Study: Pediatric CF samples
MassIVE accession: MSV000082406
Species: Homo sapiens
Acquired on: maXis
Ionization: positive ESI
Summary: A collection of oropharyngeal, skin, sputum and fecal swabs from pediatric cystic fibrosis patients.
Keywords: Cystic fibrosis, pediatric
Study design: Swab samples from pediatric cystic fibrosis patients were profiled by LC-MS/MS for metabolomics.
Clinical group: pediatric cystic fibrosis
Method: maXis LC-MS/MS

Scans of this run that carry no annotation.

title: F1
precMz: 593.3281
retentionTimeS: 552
Mz: [199.1302, 211.0184, 227.2016, 257.0264, 258.0353, 463.1932, 481.2009, 539.2780, 591.4086, 593.3298]
intensity: [213, 174, 221, 672, 161, 166, 153, 512, 369, 1000]

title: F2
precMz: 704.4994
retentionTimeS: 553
Mz: [117.0857, 138.0841, 175.1379, 195.1273, 351.0778, 365.1330, 369.0798, 540.4658, 541.4628, 542.4372]
intensity: [299, 238, 170, 216, 286, 1000, 222, 615, 320, 471]

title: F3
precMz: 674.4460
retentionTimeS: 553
Mz: [277.0699, 295.0737, 305.0635, 323.0747, 333.1302, 351.1381, 379.1372, 380.1408, 407.1963, 435.2047]
intensity: [323, 285, 1000, 803, 309, 262, 569, 328, 431, 368]

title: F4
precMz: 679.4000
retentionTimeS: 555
Mz: [187.1464, 337.1031, 338.1030, 365.1346, 366.1385, 367.1429, 623.3372, 624.3406, 677.3896, 679.4000]
intensity: [27, 273, 55, 592, 92, 30, 83, 36, 43, 1000]

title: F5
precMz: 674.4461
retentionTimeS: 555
Mz: [277.0704, 305.0634, 323.0726, 333.1348, 351.1412, 365.1378, 379.1401, 407.2030, 435.2029, 671.4858]
intensity: [335, 1000, 937, 215, 182, 267, 370, 242, 235, 215]

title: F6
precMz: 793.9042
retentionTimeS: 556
Mz: [119.0489, 133.0814, 147.0453, 163.0755, 177.1093, 207.1005, 221.1345, 233.1181, 251.1288, 337.0963]
intensity: [345, 1000, 583, 328, 287, 742, 430, 249, 529, 250]

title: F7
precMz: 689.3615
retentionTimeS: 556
Mz: [149.0530, 187.0216, 197.0035, 337.1011, 367.1418, 479.2588, 497.2674, 687.4260, 687.4921, 689.3611]
intensity: [97, 99, 176, 97, 91, 359, 250, 276, 254, 1000]

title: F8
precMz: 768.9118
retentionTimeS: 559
Mz: [89.0547, 133.0820, 147.0432, 163.0775, 177.1095, 207.1008, 221.1361, 251.1273, 513.3063, 768.9072]
intensity: [417, 1000, 380, 334, 276, 711, 235, 431, 223, 236]

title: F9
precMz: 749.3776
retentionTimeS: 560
Mz: [119.0481, 133.0801, 147.0429, 163.0752, 175.1331, 207.1017, 233.1715, 251.1296, 747.5213, 749.3849]
intensity: [476, 768, 548, 447, 273, 1000, 380, 483, 686, 400]

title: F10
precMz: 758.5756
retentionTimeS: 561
Mz: [115.0718, 143.1036, 157.1162, 175.1294, 260.2354, 278.2437, 300.2852, 445.2357, 542.4979, 560.5015]
intensity: [366, 361, 355, 622, 1000, 365, 457, 327, 363, 531]

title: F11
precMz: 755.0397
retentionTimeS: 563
Mz: [115.0715, 117.0883, 175.1297, 186.1233, 233.1711, 291.2130, 389.2473, 407.2982, 447.2884, 505.3336]
intensity: [338, 725, 1000, 374, 802, 331, 410, 345, 423, 382]

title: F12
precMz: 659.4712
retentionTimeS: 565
Mz: [245.0879, 267.1180, 278.2106, 295.0754, 309.1605, 313.3011, 317.2836, 355.2719, 657.4979, 659.4739]
intensity: [95, 128, 90, 102, 91, 133, 88, 116, 90, 1000]

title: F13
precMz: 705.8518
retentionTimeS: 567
Mz: [133.0791, 163.0743, 177.1080, 207.1066, 365.1346, 366.1375, 487.3421, 702.4617, 702.9533, 703.5263]
intensity: [244, 230, 377, 253, 1000, 269, 155, 190, 146, 285]

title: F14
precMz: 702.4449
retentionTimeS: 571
Mz: [295.0051, 313.0160, 351.0670, 369.0788, 370.0811, 425.1448, 426.1405, 481.2086, 555.2789, 699.4834]
intensity: [396, 889, 131, 776, 315, 1000, 134, 388, 162, 128]

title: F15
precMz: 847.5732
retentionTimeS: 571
Mz: [171.1342, 227.2073, 283.2726, 343.3010, 345.2392, 489.3529, 808.0116, 843.5966, 845.5598, 847.5721]
intensity: [184, 158, 136, 105, 111, 114, 120, 192, 203, 1000]

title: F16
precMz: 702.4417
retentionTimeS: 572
Mz: [223.0195, 249.0016, 267.0115, 295.0049, 296.0143, 313.0182, 314.0209, 369.0791, 425.1428, 702.4488]
intensity: [200, 186, 197, 1000, 128, 716, 156, 268, 77, 77]

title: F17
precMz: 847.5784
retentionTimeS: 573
Mz: [133.0841, 199.1655, 505.3603, 589.4863, 632.5588, 844.5005, 844.6375, 845.4308, 845.6276, 847.5715]
intensity: [112, 180, 117, 107, 137, 105, 207, 124, 148, 1000]

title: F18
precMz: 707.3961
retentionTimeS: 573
Mz: [296.0090, 315.0215, 333.0363, 365.1374, 539.2763, 577.2822, 651.3370, 705.3774, 705.4798, 707.3953]
intensity: [52, 40, 55, 205, 52, 41, 125, 44, 49, 1000]

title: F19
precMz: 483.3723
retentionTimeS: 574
Mz: [95.0817, 105.0668, 179.0969, 195.0921, 217.0294, 223.1298, 373.3600, 436.2998, 481.3601, 483.3747]
intensity: [70, 63, 51, 55, 67, 60, 54, 57, 333, 1000]

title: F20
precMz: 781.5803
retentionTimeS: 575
Mz: [117.0860, 159.1321, 175.1326, 215.1445, 233.1715, 273.1833, 291.2163, 389.2487, 465.3574, 779.4554]
intensity: [745, 354, 611, 455, 1000, 319, 561, 459, 313, 703]

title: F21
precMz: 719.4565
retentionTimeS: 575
Mz: [236.9979, 264.9978, 311.0766, 333.0361, 337.1026, 367.1347, 423.2041, 525.2733, 667.3340, 717.5156]
intensity: [426, 463, 383, 1000, 544, 588, 398, 544, 389, 353]

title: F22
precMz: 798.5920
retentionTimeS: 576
Mz: [171.1348, 184.0704, 199.1648, 227.1975, 228.2016, 255.2305, 337.1013, 483.3827, 484.3855, 795.4734]
intensity: [180, 237, 305, 669, 219, 329, 305, 1000, 476, 168]

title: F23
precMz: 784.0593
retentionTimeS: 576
Mz: [117.0870, 157.1178, 175.1301, 233.1720, 291.2166, 389.2480, 447.2869, 505.3363, 563.3735, 784.0624]
intensity: [602, 344, 853, 1000, 427, 321, 277, 361, 292, 381]

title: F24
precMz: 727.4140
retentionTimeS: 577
Mz: [313.0166, 333.0346, 334.0427, 541.2145, 671.3564, 672.3635, 724.3870, 725.4084, 725.5634, 727.4150]
intensity: [67, 65, 63, 56, 167, 62, 174, 148, 105, 1000]

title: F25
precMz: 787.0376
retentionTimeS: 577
Mz: [175.1307, 186.1173, 206.1375, 233.1724, 389.2493, 447.2900, 483.3746, 784.0582, 784.5592, 787.0379]
intensity: [256, 217, 138, 479, 259, 353, 227, 142, 265, 1000]

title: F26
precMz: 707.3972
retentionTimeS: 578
Mz: [297.0216, 315.0328, 316.0324, 365.1336, 577.2597, 579.2744, 651.3332, 652.3326, 653.3535, 707.3959]
intensity: [224, 214, 48, 50, 73, 42, 170, 51, 79, 1000]

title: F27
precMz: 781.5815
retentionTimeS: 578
Mz: [117.0864, 157.1189, 175.1303, 215.1408, 233.1711, 291.2144, 349.2559, 389.2505, 505.3321, 563.3795]
intensity: [761, 344, 1000, 363, 858, 482, 361, 322, 316, 303]

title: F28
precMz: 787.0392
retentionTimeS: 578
Mz: [117.0865, 175.1290, 215.1397, 389.2505, 447.2903, 505.3336, 737.5015, 784.0500, 784.5595, 787.0380]
intensity: [384, 364, 321, 237, 295, 339, 287, 209, 395, 1000]

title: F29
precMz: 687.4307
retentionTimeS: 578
Mz: [225.0363, 229.0311, 248.9980, 251.0160, 279.0135, 295.0037, 297.0222, 298.0255, 315.0323, 316.0401]
intensity: [225, 102, 113, 120, 120, 174, 1000, 147, 863, 116]

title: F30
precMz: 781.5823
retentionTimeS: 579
Mz: [117.0852, 157.1185, 175.1294, 215.1415, 233.1735, 291.2148, 407.2990, 447.2909, 505.3324, 563.3741]
intensity: [729, 541, 1000, 333, 874, 655, 347, 394, 375, 311]
